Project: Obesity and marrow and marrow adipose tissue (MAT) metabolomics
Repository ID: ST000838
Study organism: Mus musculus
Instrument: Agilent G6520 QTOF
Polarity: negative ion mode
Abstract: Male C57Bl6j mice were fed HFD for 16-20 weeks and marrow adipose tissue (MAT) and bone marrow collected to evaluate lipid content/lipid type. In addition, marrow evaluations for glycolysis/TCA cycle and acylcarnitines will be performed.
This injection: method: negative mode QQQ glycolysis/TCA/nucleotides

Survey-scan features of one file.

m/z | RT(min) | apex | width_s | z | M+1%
356.995 | 17.83 | 1.6e3 | 8 | - | -
343.024 | 17.83 | 1.4e3 | 9 | - | -
421.001 | 17.85 | 1.6e3 | 6 | - | -
272.888 | 17.85 | 1.4e3 | 11 | - | -
118.944 | 17.85 | 1.1e3 | 8 | - | -
414.980 | 17.85 | 9.2e2 | 5 | - | -
498.978 | 17.85 | 7.5e2 | 6 | - | -
387.005 | 17.86 | 1.5e3 | 5 | - | -
365.929 | 17.86 | 1.2e3 | 5 | - | -
291.025 | 17.86 | 9.7e2 | 8 | - | -
330.983 | 17.86 | 9.5e2 | 13 | - | -
133.016 | 17.86 | 8.8e2 | 8 | - | -
216.912 | 17.86 | 8.3e2 | 6 | - | -
195.994 | 17.88 | 9.9e2 | 24 | - | -
444.982 | 17.88 | 8.4e2 | 13 | - | -
485.270 | 17.90 | 1.1e3 | 57 | - | -
197.960 | 17.90 | 8.4e2 | 11 | - | -
459.311 | 17.91 | 8.4e2 | 11 | - | -
290.942 | 17.93 | 1.6e3 | 8 | - | -
284.273 | 17.93 | 1.1e3 | 9 | - | -
212.935 | 17.93 | 9.0e2 | 5 | - | -
514.293 | 17.93 | 7.6e2 | 11 | - | -
299.826 | 17.95 | 1.0e3 | 8 | - | -
365.910 | 17.96 | 1.2e3 | 5 | - | -
505.290 | 17.96 | 1.2e3 | 8 | - | -
360.146 | 17.96 | 8.4e2 | 18 | - | -
418.236 | 18.00 | 1.1e3 | 28 | - | -
405.035 | 18.00 | 9.8e2 | 10 | - | -
546.317 | 18.01 | 9.8e2 | 66 | - | -
665.332 | 18.01 | 9.2e2 | 14 | - | -
475.278 | 18.01 | 8.0e2 | 11 | - | -
299.822 | 18.03 | 1.2e3 | 29 | - | -
188.985 | 18.03 | 9.2e2 | 25 | - | -
474.266 | 18.05 | 9.0e2 | 18 | - | -
544.303 | 18.06 | 9.1e2 | 13 | - | -
435.285 | 18.06 | 8.9e2 | 15 | - | -
545.304 | 18.06 | 8.5e2 | 6 | - | -
180.993 | 18.06 | 7.7e2 | 68 | - | -
491.270 | 18.08 | 1.2e3 | 8 | - | -
474.257 | 18.08 | 1.1e3 | 32 | - | -
329.098 | 18.08 | 1.1e3 | 15 | - | -
485.268 | 18.08 | 9.1e2 | 27 | - | -
156.950 | 18.08 | 8.0e2 | 7 | - | -
304.066 | 18.10 | 1.1e3 | 20 | - | -
250.986 | 18.11 | 1.4e3 | 23 | - | -
532.319 | 18.11 | 1.0e3 | 14 | - | -
253.020 | 18.11 | 1.0e3 | 8 | - | -
276.936 | 18.11 | 9.8e2 | 19 | - | -
581.353 | 18.11 | 7.7e2 | 12 | 1 | 37
332.138 | 18.11 | 7.4e2 | 17 | - | -
136.890 | 18.13 | 9.8e2 | 8 | - | -
664.335 | 18.13 | 7.7e2 | 15 | - | -
531.303 | 18.15 | 1.3e3 | 25 | - | -
259.925 | 18.15 | 1.3e3 | 69 | - | -
673.349 | 18.15 | 1.1e3 | 23 | - | -
458.227 | 18.15 | 1.0e3 | 38 | - | -
284.272 | 18.15 | 9.0e2 | 9 | - | -
358.162 | 18.15 | 7.5e2 | 27 | - | -
209.066 | 18.16 | 7.6e2 | 6 | - | -
605.351 | 18.16 | 7.6e2 | 18 | - | -
288.070 | 18.18 | 1.1e3 | 44 | - | -
516.287 | 18.18 | 8.9e2 | 9 | - | -
471.260 | 18.18 | 8.7e2 | 12 | - | -
259.820 | 18.20 | 8.9e2 | 22 | - | -
477.276 | 18.20 | 8.8e2 | 8 | - | -
506.292 | 18.20 | 7.4e2 | 10 | - | -
338.901 | 18.21 | 1.2e3 | 30 | - | -
221.845 | 18.21 | 1.1e3 | 67 | - | -
389.126 | 18.21 | 1.1e3 | 25 | - | -
317.099 | 18.21 | 9.4e2 | 17 | - | -
435.293 | 18.23 | 7.6e2 | 14 | - | -
581.361 | 18.25 | 8.2e2 | 12 | - | -
195.035 | 18.25 | 7.7e2 | 25 | - | -
284.269 | 18.26 | 1.2e3 | 7 | - | -
341.037 | 18.26 | 1.0e3 | 58 | - | -
276.936 | 18.26 | 1.0e3 | 10 | - | -
528.298 | 18.26 | 8.0e2 | 37 | - | -
332.922 | 18.28 | 1.1e3 | 13 | - | -
418.233 | 18.28 | 1.1e3 | 20 | - | -
421.041 | 18.30 | 9.5e2 | 11 | - | -
208.075 | 18.30 | 8.2e2 | 14 | - | -
543.297 | 18.30 | 7.9e2 | 22 | - | -
256.239 | 18.31 | 1.4e3 | 201 | - | -
464.271 | 18.31 | 1.1e3 | 102 | - | -
664.340 | 18.31 | 7.5e2 | 10 | - | -
424.038 | 18.33 | 1.5e3 | 9 | - | -
270.938 | 18.33 | 1.4e3 | 7 | - | -
435.285 | 18.33 | 1.1e3 | 18 | - | -
419.223 | 18.33 | 9.8e2 | 10 | - | -
419.036 | 18.34 | 1.5e3 | 12 | - | -
491.276 | 18.36 | 1.3e3 | 60 | - | -
294.894 | 18.36 | 1.2e3 | 31 | - | -
214.917 | 18.36 | 7.5e2 | 52 | - | -
477.274 | 18.38 | 1.3e3 | 22 | - | -
421.226 | 18.38 | 8.2e2 | 39 | - | -
390.130 | 18.39 | 1.0e3 | 30 | - | -
663.345 | 18.41 | 1.1e3 | 9 | - | -
375.184 | 18.41 | 8.9e2 | 35 | - | -
621.327 | 18.41 | 7.9e2 | 35 | - | -
432.270 | 18.41 | 7.7e2 | 13 | - | -
447.274 | 18.43 | 1.2e3 | 16 | - | -
579.334 | 18.43 | 1.1e3 | 81 | - | -
367.065 | 18.43 | 7.5e2 | 10 | - | -
347.085 | 18.44 | 1.5e3 | 4 | - | -
499.279 | 18.44 | 1.1e3 | 10 | - | -
531.308 | 18.46 | 1.4e3 | 16 | - | -
253.016 | 18.46 | 1.1e3 | 7 | - | -
416.276 | 18.46 | 9.2e2 | 4 | - | -
516.292 | 18.46 | 8.4e2 | 14 | - | -
565.273 | 18.46 | 7.3e2 | 6 | - | -
532.313 | 18.48 | 1.1e3 | 11 | - | -
389.128 | 18.48 | 1.0e3 | 12 | - | -
270.919 | 18.48 | 9.5e2 | 7 | - | -
112.939 | 18.49 | 1.2e3 | 14 | - | -
176.860 | 18.51 | 1.0e3 | 14 | - | -
234.802 | 18.51 | 8.9e2 | 9 | - | -
304.063 | 18.51 | 8.6e2 | 10 | - | -
581.353 | 18.51 | 7.5e2 | 12 | - | -
334.816 | 18.53 | 1.5e3 | 12 | - | -
256.837 | 18.53 | 1.4e3 | 11 | - | -
182.861 | 18.53 | 1.3e3 | 11 | - | -
329.096 | 18.53 | 1.1e3 | 35 | - | -
179.861 | 18.53 | 1.0e3 | 15 | - | -
254.840 | 18.53 | 1.0e3 | 12 | - | -
162.892 | 18.53 | 8.7e2 | 8 | - | -
240.872 | 18.53 | 8.2e2 | 14 | - | -
341.033 | 18.53 | 8.2e2 | 12 | - | -
326.025 | 18.54 | 1.4e3 | 51 | - | -
338.816 | 18.54 | 1.4e3 | 14 | 1 | 26
178.860 | 18.54 | 1.4e3 | 12 | - | -
256.840 | 18.54 | 1.4e3 | 12 | - | -
335.813 | 18.54 | 1.3e3 | 13 | - | -
260.838 | 18.54 | 1.1e3 | 14 | - | -
252.842 | 18.54 | 1.1e3 | 10 | - | -
260.922 | 18.54 | 1.0e3 | 56 | - | -
330.821 | 18.54 | 8.6e2 | 13 | - | -
332.818 | 18.54 | 8.1e2 | 14 | - | -
431.181 | 18.54 | 7.9e2 | 24 | - | -
591.327 | 18.54 | 7.5e2 | 33 | - | -
336.817 | 18.56 | 1.6e3 | 15 | - | -
313.912 | 18.56 | 1.1e3 | 46 | - | -
177.861 | 18.56 | 1.1e3 | 13 | - | -
174.862 | 18.56 | 9.8e2 | 12 | - | -
333.813 | 18.58 | 1.3e3 | 19 | - | -
663.351 | 18.58 | 1.2e3 | 49 | - | -
475.292 | 18.58 | 1.0e3 | 10 | - | -
474.263 | 18.58 | 9.8e2 | 13 | - | -
259.824 | 18.58 | 8.3e2 | 10 | - | -
297.827 | 18.59 | 1.3e3 | 39 | 1 | 24
316.066 | 18.59 | 1.3e3 | 43 | - | -
348.883 | 18.61 | 1.3e3 | 28 | - | -
447.266 | 18.61 | 1.1e3 | 11 | - | -
699.357 | 18.61 | 9.0e2 | 20 | - | -
519.284 | 18.61 | 8.9e2 | 16 | - | -
528.300 | 18.61 | 8.6e2 | 16 | - | -
516.284 | 18.63 | 9.8e2 | 20 | - | -
352.861 | 18.63 | 9.7e2 | 87 | - | -
256.241 | 18.64 | 9.2e2 | 7 | - | -
404.998 | 18.64 | 7.9e2 | 21 | - | -
445.238 | 18.66 | 1.1e3 | 7 | - | -
331.921 | 18.66 | 8.3e2 | 7 | - | -
275.106 | 18.66 | 8.1e2 | 12 | - | -
165.020 | 18.66 | 7.5e2 | 12 | - | -
415.181 | 18.66 | 7.4e2 | 24 | - | -
727.366 | 18.68 | 1.1e3 | 76 | - | -
518.289 | 18.68 | 9.1e2 | 33 | - | -
367.071 | 18.68 | 8.0e2 | 11 | - | -
398.867 | 18.68 | 7.7e2 | 56 | - | -
119.019 | 18.69 | 1.2e3 | 69 | - | -
527.282 | 18.69 | 1.1e3 | 91 | 1 | 55
435.287 | 18.69 | 9.9e2 | 53 | - | -
545.296 | 18.69 | 7.6e2 | 48 | - | -
260.923 | 18.71 | 1.2e3 | 18 | - | -
519.274 | 18.71 | 9.3e2 | 9 | - | -
401.202 | 18.71 | 7.4e2 | 14 | - | -
543.289 | 18.73 | 9.7e2 | 24 | - | -
156.946 | 18.73 | 9.6e2 | 17 | - | -
546.324 | 18.73 | 9.2e2 | 14 | - | -
617.351 | 18.73 | 8.1e2 | 100 | - | -
471.263 | 18.74 | 1.1e3 | 79 | - | -
514.298 | 18.74 | 1.1e3 | 51 | - | -
177.041 | 18.74 | 9.0e2 | 79 | - | -
581.364 | 18.76 | 8.4e2 | 5 | - | -
473.271 | 18.78 | 1.6e3 | 79 | - | -
661.375 | 18.78 | 9.7e2 | 44 | - | -
367.067 | 18.78 | 9.6e2 | 5 | - | -
270.937 | 18.78 | 8.9e2 | 39 | - | -
272.890 | 18.78 | 8.8e2 | 27 | - | -
544.303 | 18.78 | 8.6e2 | 10 | - | -
664.345 | 18.78 | 7.9e2 | 31 | - | -
328.960 | 18.78 | 7.5e2 | 32 | - | -
475.282 | 18.79 | 8.9e2 | 13 | - | -
506.289 | 18.79 | 8.3e2 | 9 | - | -
313.908 | 18.81 | 1.4e3 | 15 | - | -
418.233 | 18.81 | 1.1e3 | 24 | - | -
253.016 | 18.83 | 1.1e3 | 6 | - | -
727.365 | 18.83 | 1.1e3 | 15 | - | -
516.293 | 18.83 | 9.9e2 | 8 | - | -
672.338 | 18.83 | 7.6e2 | 59 | - | -
284.270 | 18.84 | 1.2e3 | 56 | - | -
317.097 | 18.84 | 1.2e3 | 59 | - | -
665.338 | 18.86 | 9.4e2 | 34 | - | -
500.269 | 18.86 | 8.0e2 | 34 | - | -
304.065 | 18.88 | 1.3e3 | 41 | - | -
579.337 | 18.88 | 9.7e2 | 25 | - | -
471.258 | 18.88 | 9.4e2 | 18 | - | -
233.062 | 18.89 | 1.0e3 | 33 | - | -
621.329 | 18.89 | 9.6e2 | 17 | - | -
276.937 | 18.89 | 8.8e2 | 6 | - | -
346.089 | 18.89 | 7.7e2 | 5 | - | -
421.222 | 18.91 | 1.1e3 | 63 | - | -
375.184 | 18.91 | 7.8e2 | 30 | - | -
543.298 | 18.93 | 1.1e3 | 15 | - | -
390.131 | 18.93 | 9.8e2 | 86 | - | -
360.144 | 18.93 | 9.2e2 | 21 | - | -
581.358 | 18.93 | 8.1e2 | 39 | - | -
276.054 | 18.94 | 1.0e3 | 20 | - | -
372.139 | 18.96 | 9.6e2 | 94 | - | -
401.199 | 18.96 | 8.5e2 | 21 | - | -
637.346 | 18.97 | 1.3e3 | 95 | - | -
367.067 | 18.97 | 8.3e2 | 27 | - | -
195.036 | 18.97 | 8.2e2 | 18 | - | -
235.925 | 18.97 | 7.8e2 | 25 | - | -
332.140 | 18.99 | 1.1e3 | 18 | - | -
699.366 | 18.99 | 9.2e2 | 26 | - | -
511.295 | 18.99 | 8.4e2 | 12 | - | -
420.231 | 19.01 | 7.5e2 | 21 | - | -
673.345 | 19.02 | 1.4e3 | 154 | - | -
460.237 | 19.02 | 1.2e3 | 71 | - | -
276.051 | 19.02 | 1.1e3 | 15 | - | -
331.925 | 19.02 | 1.0e3 | 86 | - | -
444.870 | 19.02 | 8.0e2 | 42 | - | -
491.274 | 19.04 | 1.4e3 | 39 | - | -
389.124 | 19.04 | 1.2e3 | 15 | - | -
119.013 | 19.04 | 1.0e3 | 7 | - | -
474.851 | 19.04 | 9.3e2 | 14 | - | -
675.358 | 19.04 | 7.4e2 | 15 | - | -
348.881 | 19.06 | 1.4e3 | 18 | - | -
119.018 | 19.06 | 1.2e3 | 35 | - | -
475.278 | 19.06 | 1.0e3 | 18 | - | -
499.284 | 19.07 | 1.4e3 | 91 | - | -
663.348 | 19.07 | 1.3e3 | 27 | - | -
419.217 | 19.07 | 1.2e3 | 66 | - | -
449.294 | 19.09 | 1.6e3 | 220 | - | -
579.333 | 19.09 | 1.2e3 | 98 | - | -
445.234 | 19.09 | 1.1e3 | 6 | - | -
233.063 | 19.09 | 9.6e2 | 10 | - | -
219.848 | 19.11 | 1.3e3 | 53 | - | -
664.338 | 19.11 | 8.7e2 | 28 | - | -
653.366 | 19.12 | 7.6e2 | 12 | - | -
460.241 | 19.14 | 1.0e3 | 12 | - | -
259.820 | 19.14 | 8.1e2 | 56 | - | -
544.300 | 19.16 | 1.0e3 | 19 | - | -
681.353 | 19.16 | 8.3e2 | 36 | - | -
248.048 | 19.16 | 7.9e2 | 9 | - | -
253.015 | 19.17 | 1.2e3 | 13 | - | -
661.377 | 19.17 | 9.4e2 | 95 | - | -
289.100 | 19.17 | 9.1e2 | 21 | - | -
502.267 | 19.19 | 1.6e3 | 92 | - | -
445.241 | 19.19 | 1.2e3 | 11 | - | -
367.890 | 19.19 | 1.0e3 | 159 | - | -
431.184 | 19.19 | 8.1e2 | 16 | - | -
250.982 | 19.21 | 1.7e3 | 51 | - | -
297.826 | 19.21 | 1.4e3 | 45 | - | -
447.265 | 19.21 | 1.1e3 | 5 | - | -
404.997 | 19.21 | 8.2e2 | 32 | - | -
329.929 | 19.21 | 7.6e2 | 51 | - | -
506.290 | 19.22 | 8.3e2 | 25 | - | -
621.331 | 19.22 | 7.5e2 | 7 | - | -
380.909 | 19.24 | 9.1e2 | 145 | - | -
617.348 | 19.24 | 8.6e2 | 58 | - | -
636.367 | 19.24 | 8.6e2 | 10 | - | -
729.367 | 19.26 | 9.5e2 | 15 | - | -
348.885 | 19.27 | 1.2e3 | 8 | - | -
528.297 | 19.27 | 9.2e2 | 43 | - | -
605.349 | 19.27 | 8.9e2 | 77 | - | -
331.920 | 19.29 | 1.0e3 | 12 | - | -
729.357 | 19.29 | 1.0e3 | 35 | - | -
294.892 | 19.31 | 1.2e3 | 60 | - | -
664.341 | 19.31 | 8.3e2 | 17 | - | -
196.906 | 19.31 | 8.0e2 | 27 | - | -
195.907 | 19.32 | 8.0e2 | 14 | - | -
276.056 | 19.34 | 1.2e3 | 13 | - | -
233.059 | 19.34 | 1.1e3 | 12 | - | -
514.296 | 19.34 | 1.1e3 | 42 | - | -
440.033 | 19.34 | 1.0e3 | 11 | - | -
132.897 | 19.34 | 8.2e2 | 11 | - | -
415.182 | 19.34 | 7.5e2 | 40 | - | -
440.029 | 19.36 | 1.1e3 | 12 | - | -
272.887 | 19.37 | 1.5e3 | 10 | - | -
532.318 | 19.37 | 1.3e3 | 70 | - | -
418.238 | 19.37 | 1.1e3 | 6 | - | -
270.901 | 19.37 | 1.1e3 | 49 | - | -
398.867 | 19.37 | 8.6e2 | 58 | - | -
491.269 | 19.39 | 1.3e3 | 14 | - | -
248.045 | 19.39 | 1.3e3 | 39 | - | -
516.289 | 19.39 | 1.2e3 | 35 | - | -
317.101 | 19.41 | 1.0e3 | 8 | - | -
460.238 | 19.41 | 9.7e2 | 17 | - | -
543.300 | 19.41 | 7.9e2 | 13 | - | -
565.273 | 19.42 | 1.0e3 | 39 | - | -
261.060 | 19.44 | 1.3e3 | 106 | - | -
419.275 | 19.44 | 9.4e2 | 29 | - | -
291.100 | 19.44 | 9.2e2 | 19 | - | -
447.270 | 19.46 | 1.4e3 | 36 | - | -
341.035 | 19.46 | 1.1e3 | 46 | - | -
416.274 | 19.46 | 1.0e3 | 22 | 1 | 37
699.356 | 19.49 | 1.0e3 | 139 | 1 | 39
459.310 | 19.49 | 8.3e2 | 29 | - | -
544.305 | 19.49 | 7.6e2 | 11 | - | -
316.067 | 19.51 | 1.4e3 | 91 | - | -
663.350 | 19.51 | 1.4e3 | 22 | - | -
418.232 | 19.51 | 1.3e3 | 51 | - | -
119.019 | 19.51 | 1.1e3 | 49 | - | -
289.101 | 19.51 | 9.0e2 | 18 | - | -
208.075 | 19.51 | 7.6e2 | 8 | - | -
502.271 | 19.52 | 1.5e3 | 5 | - | -
219.847 | 19.52 | 1.1e3 | 28 | - | -
500.273 | 19.52 | 9.6e2 | 40 | - | -
367.069 | 19.52 | 8.1e2 | 26 | - | -
499.284 | 19.54 | 1.4e3 | 30 | - | -
372.142 | 19.54 | 9.8e2 | 24 | - | -
288.072 | 19.54 | 7.9e2 | 6 | - | -
316.064 | 19.56 | 1.4e3 | 14 | - | -
214.917 | 19.56 | 9.9e2 | 23 | - | -
358.160 | 19.56 | 9.6e2 | 59 | - | -
519.284 | 19.56 | 9.0e2 | 36 | - | -
329.096 | 19.57 | 1.5e3 | 71 | - | -
272.890 | 19.57 | 1.1e3 | 9 | - | -
543.291 | 19.57 | 8.7e2 | 32 | - | -
235.924 | 19.57 | 8.4e2 | 31 | - | -
275.109 | 19.57 | 8.1e2 | 16 | - | -
404.998 | 19.57 | 7.5e2 | 19 | - | -
446.244 | 19.59 | 1.5e3 | 8 | - | -
637.338 | 19.59 | 1.4e3 | 6 | - | -
697.354 | 19.59 | 1.3e3 | 247 | - | -
528.295 | 19.59 | 8.7e2 | 58 | - | -
332.137 | 19.59 | 8.2e2 | 5 | - | -
358.164 | 19.60 | 8.8e2 | 13 | - | -
506.296 | 19.60 | 8.7e2 | 24 | - | -
132.870 | 19.60 | 8.6e2 | 22 | - | -
445.247 | 19.62 | 1.2e3 | 39 | - | -
299.823 | 19.62 | 9.4e2 | 30 | - | -
581.358 | 19.62 | 8.0e2 | 15 | - | -
288.068 | 19.64 | 9.0e2 | 6 | - | -
502.263 | 19.65 | 1.4e3 | 9 | - | -
253.021 | 19.65 | 1.1e3 | 23 | - | -
546.317 | 19.65 | 1.1e3 | 83 | - | -
420.224 | 19.65 | 8.7e2 | 6 | - | -
390.256 | 19.67 | 1.2e3 | 119 | - | -
471.262 | 19.67 | 1.0e3 | 28 | - | -
636.361 | 19.67 | 8.5e2 | 97 | - | -
375.182 | 19.67 | 7.6e2 | 33 | - | -
403.000 | 19.69 | 1.4e3 | 162 | 1 | 26
389.125 | 19.69 | 1.3e3 | 56 | - | -
416.269 | 19.69 | 1.0e3 | 20 | - | -
272.886 | 19.69 | 9.6e2 | 5 | - | -
368.888 | 19.69 | 7.7e2 | 76 | - | -
331.105 | 19.70 | 1.6e3 | 54 | - | -
475.286 | 19.70 | 1.2e3 | 9 | - | -
156.947 | 19.70 | 1.1e3 | 65 | - | -
518.288 | 19.70 | 9.2e2 | 60 | - | -
238.981 | 19.72 | 8.6e2 | 25 | - | -
543.301 | 19.72 | 8.5e2 | 11 | - | -
326.025 | 19.74 | 1.5e3 | 70 | - | -
434.301 | 19.74 | 1.4e3 | 106 | - | -
681.356 | 19.74 | 1.2e3 | 45 | - | -
348.880 | 19.75 | 1.2e3 | 46 | - | -
506.298 | 19.75 | 1.1e3 | 37 | - | -
189.042 | 19.75 | 8.7e2 | 9 | - | -
346.101 | 19.75 | 8.3e2 | 8 | - | -
275.105 | 19.75 | 8.3e2 | 11 | - | -
476.336 | 19.75 | 7.4e2 | 9 | - | -
663.349 | 19.77 | 1.3e3 | 6 | - | -
233.062 | 19.77 | 1.2e3 | 43 | - | -
435.285 | 19.77 | 9.1e2 | 19 | - | -
380.907 | 19.77 | 8.7e2 | 10 | - | -
299.821 | 19.77 | 8.5e2 | 16 | - | -
516.286 | 19.79 | 1.2e3 | 25 | - | -
458.226 | 19.79 | 1.0e3 | 39 | - | -
132.870 | 19.79 | 8.3e2 | 61 | - | -
727.365 | 19.80 | 1.1e3 | 163 | - | -
341.040 | 19.80 | 9.3e2 | 7 | - | -
289.101 | 19.80 | 9.3e2 | 7 | - | -
195.035 | 19.80 | 8.8e2 | 74 | - | -
665.336 | 19.82 | 9.0e2 | 58 | - | -
420.229 | 19.82 | 8.0e2 | 25 | - | -
561.317 | 19.82 | 7.7e2 | 29 | - | -
317.097 | 19.84 | 1.4e3 | 44 | - | -
419.223 | 19.84 | 1.3e3 | 9 | - | -
543.294 | 19.84 | 9.3e2 | 36 | - | -
360.148 | 19.84 | 9.1e2 | 50 | - | -
545.298 | 19.85 | 1.1e3 | 32 | - | -
261.062 | 19.85 | 9.4e2 | 8 | - | -
663.341 | 19.87 | 1.4e3 | 6 | - | -
532.321 | 19.87 | 1.2e3 | 17 | - | -
672.345 | 19.87 | 7.7e2 | 17 | - | -
765.344 | 19.87 | 7.4e2 | 26 | - | -
447.262 | 19.89 | 9.6e2 | 29 | - | -
416.274 | 19.89 | 9.3e2 | 5 | - | -
